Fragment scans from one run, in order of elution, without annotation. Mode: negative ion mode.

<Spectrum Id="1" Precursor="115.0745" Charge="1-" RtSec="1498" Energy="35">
<mzs>51.9952 68.9941 71.0121 71.0484 115.0745</mzs>
<intensities>3.3 6.1 86.0 16.1 100.0</intensities>
</Spectrum>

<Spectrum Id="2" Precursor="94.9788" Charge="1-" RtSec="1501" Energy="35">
<mzs>76.9477 76.9682 94.9787</mzs>
<intensities>1.0 100.0 77.6</intensities>
</Spectrum>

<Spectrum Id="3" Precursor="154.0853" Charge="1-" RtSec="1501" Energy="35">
<mzs>60.0267 85.0025 89.9019 103.0511 109.1010 110.0594 127.0241 154.0854</mzs>
<intensities>4.3 6.8 4.1 4.1 4.7 6.3 8.5 100.0</intensities>
</Spectrum>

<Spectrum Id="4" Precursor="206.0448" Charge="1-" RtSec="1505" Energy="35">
<mzs>56.9942 79.9554 81.9149 121.9309 124.0264 148.9641 152.0697 166.0524</mzs>
<intensities>1.5 6.7 1.4 1.6 1.4 1.4 1.6 100.0</intensities>
</Spectrum>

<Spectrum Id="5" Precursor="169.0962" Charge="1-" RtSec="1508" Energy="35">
<mzs>66.0331 67.0316 71.0120 81.9516 93.9012 125.0952 140.0698 142.1217 169.0962</mzs>
<intensities>2.4 1.8 7.3 2.5 1.8 5.2 2.1 2.4 100.0</intensities>
</Spectrum>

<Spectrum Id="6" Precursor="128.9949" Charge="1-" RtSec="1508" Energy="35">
<mzs>58.9922 59.0122 68.9940 73.0276 85.0277 128.9949</mzs>
<intensities>89.4 3.9 87.4 3.6 10.5 100.0</intensities>
</Spectrum>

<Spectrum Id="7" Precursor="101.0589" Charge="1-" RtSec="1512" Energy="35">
<mzs>56.9941 57.0329 60.9914 67.0795 71.0095 73.0277 99.0408 101.0589</mzs>
<intensities>66.6 2.0 41.5 1.3 1.6 3.1 3.7 100.0</intensities>
</Spectrum>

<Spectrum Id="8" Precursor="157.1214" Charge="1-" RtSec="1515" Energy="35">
<mzs>50.0795 71.0186 88.9008 90.9696 113.0589 113.0953 157.1215</mzs>
<intensities>1.2 1.5 1.6 2.6 9.5 2.6 100.0</intensities>
</Spectrum>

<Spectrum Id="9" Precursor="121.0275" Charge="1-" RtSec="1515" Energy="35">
<mzs>54.7942 74.2112 87.4284 93.0328 94.9911 121.0276</mzs>
<intensities>5.0 4.9 5.7 17.8 14.7 100.0</intensities>
</Spectrum>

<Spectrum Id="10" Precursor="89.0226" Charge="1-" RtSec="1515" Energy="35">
<mzs>54.9925 59.0122 60.9915 71.0119 73.0097 89.0226</mzs>
<intensities>2.7 3.4 2.8 3.3 5.5 100.0</intensities>
</Spectrum>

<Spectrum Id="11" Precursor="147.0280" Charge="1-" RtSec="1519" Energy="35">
<mzs>61.6571 63.5931 91.2413 102.6651 123.5759 147.0269</mzs>
<intensities>68.9 68.0 86.8 73.7 70.3 100.0</intensities>
</Spectrum>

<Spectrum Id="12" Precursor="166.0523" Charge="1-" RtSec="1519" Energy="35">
<mzs>68.9940 79.9555 80.9634 122.9656 140.9761 166.0523</mzs>
<intensities>5.4 35.2 2.8 0.7 0.5 100.0</intensities>
</Spectrum>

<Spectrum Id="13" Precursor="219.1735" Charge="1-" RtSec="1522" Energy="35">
<mzs>219.0902 219.1139 219.1293 219.1737 219.2085 219.2685</mzs>
<intensities>1.2 1.0 1.1 100.0 1.3 0.7</intensities>
</Spectrum>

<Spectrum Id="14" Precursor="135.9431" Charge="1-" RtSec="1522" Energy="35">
<mzs>93.0328 109.9097 109.9401 110.9433 135.9430</mzs>
<intensities>1.4 1.7 100.0 2.1 72.1</intensities>
</Spectrum>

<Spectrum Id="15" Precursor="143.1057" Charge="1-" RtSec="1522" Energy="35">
<mzs>56.9468 67.0762 73.0279 74.9348 78.9982 83.0483 99.0432 99.0794 143.1056</mzs>
<intensities>2.2 2.2 2.9 2.1 6.0 3.2 8.8 3.4 100.0</intensities>
</Spectrum>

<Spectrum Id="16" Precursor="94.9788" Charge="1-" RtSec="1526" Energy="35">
<mzs>76.9682 94.9787</mzs>
<intensities>100.0 83.6</intensities>
</Spectrum>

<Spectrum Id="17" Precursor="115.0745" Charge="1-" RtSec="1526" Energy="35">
<mzs>59.0121 68.9939 71.0121 71.0485 87.0547 115.0746</mzs>
<intensities>5.2 13.2 100.0 18.2 5.3 91.5</intensities>
</Spectrum>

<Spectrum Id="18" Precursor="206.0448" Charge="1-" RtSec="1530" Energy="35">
<mzs>56.4323 58.4652 62.3242 78.6229 79.9555 87.3111 91.2424 91.2628 95.7665 119.5976 137.7915 166.0523</mzs>
<intensities>1.1 1.1 1.3 1.1 8.4 1.2 1.6 1.1 1.4 1.3 1.1 100.0</intensities>
</Spectrum>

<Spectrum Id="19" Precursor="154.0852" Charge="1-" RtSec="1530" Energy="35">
<mzs>85.0026 110.0587 127.0243 154.0853</mzs>
<intensities>7.4 7.8 12.4 100.0</intensities>
</Spectrum>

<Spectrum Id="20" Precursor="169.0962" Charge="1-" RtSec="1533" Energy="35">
<mzs>66.0332 71.0120 83.0222 95.9782 125.0950 142.1216 162.9228 169.0962</mzs>
<intensities>1.9 5.2 1.5 1.4 5.6 2.4 1.5 100.0</intensities>
</Spectrum>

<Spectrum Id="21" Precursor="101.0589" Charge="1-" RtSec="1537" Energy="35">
<mzs>56.9942 60.9914 61.9867 63.9377 99.0406 101.0589</mzs>
<intensities>80.5 46.5 2.5 1.4 3.2 100.0</intensities>
</Spectrum>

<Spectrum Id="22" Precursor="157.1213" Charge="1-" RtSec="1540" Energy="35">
<mzs>52.0577 90.9696 113.0590 139.9885 157.1214</mzs>
<intensities>1.3 2.9 9.4 1.5 100.0</intensities>
</Spectrum>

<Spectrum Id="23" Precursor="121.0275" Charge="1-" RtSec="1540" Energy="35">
<mzs>63.0033 71.0778 79.9557 93.0331 94.9916 121.0275</mzs>
<intensities>5.1 6.3 9.2 17.7 22.6 100.0</intensities>
</Spectrum>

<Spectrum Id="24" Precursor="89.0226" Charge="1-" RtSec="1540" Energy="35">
<mzs>59.0121 71.0121 73.0097 89.0226</mzs>
<intensities>4.4 5.1 5.9 100.0</intensities>
</Spectrum>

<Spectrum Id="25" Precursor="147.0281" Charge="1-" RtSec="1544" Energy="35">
<mzs>87.0069 135.0021 147.0270</mzs>
<intensities>50.5 46.6 100.0</intensities>
</Spectrum>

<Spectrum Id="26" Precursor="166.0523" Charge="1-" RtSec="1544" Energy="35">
<mzs>68.9940 79.9555 80.9634 122.9656 166.0523</mzs>
<intensities>4.3 34.7 3.1 1.0 100.0</intensities>
</Spectrum>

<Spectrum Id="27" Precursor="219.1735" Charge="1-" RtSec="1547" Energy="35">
<mzs>219.0865 219.1138 219.1736 219.2191 219.2504</mzs>
<intensities>0.9 0.9 100.0 0.9 0.7</intensities>
</Spectrum>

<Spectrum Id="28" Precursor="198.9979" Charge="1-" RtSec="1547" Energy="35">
<mzs>58.9922 60.9912 68.9940 70.0395 128.9948 130.9906 137.0951 146.9855 158.9852 167.0472 180.9414 180.9561</mzs>
<intensities>24.7 1.4 28.8 1.4 100.0 2.9 2.1 15.6 1.6 1.5 4.8 1.5</intensities>
</Spectrum>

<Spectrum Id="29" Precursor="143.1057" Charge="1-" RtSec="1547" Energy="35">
<mzs>61.9726 73.0279 78.9978 83.0482 99.0432 143.1057</mzs>
<intensities>2.0 2.9 2.6 2.3 11.4 100.0</intensities>
</Spectrum>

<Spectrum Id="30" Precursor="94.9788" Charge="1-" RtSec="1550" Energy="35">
<mzs>76.9682 94.9787</mzs>
<intensities>100.0 82.8</intensities>
</Spectrum>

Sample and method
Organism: Mus musculus
Mass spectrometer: Thermo Q Exactive Orbitrap
Study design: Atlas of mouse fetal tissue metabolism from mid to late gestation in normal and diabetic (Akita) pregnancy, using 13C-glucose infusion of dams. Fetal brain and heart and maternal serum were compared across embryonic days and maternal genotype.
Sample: genotype: wild type dam; treatment: 13C-glucose infusion of dam for 3 hours; material: fetal brain; health: normal pregnancy (euglycemic); time: embryonic day 15
Data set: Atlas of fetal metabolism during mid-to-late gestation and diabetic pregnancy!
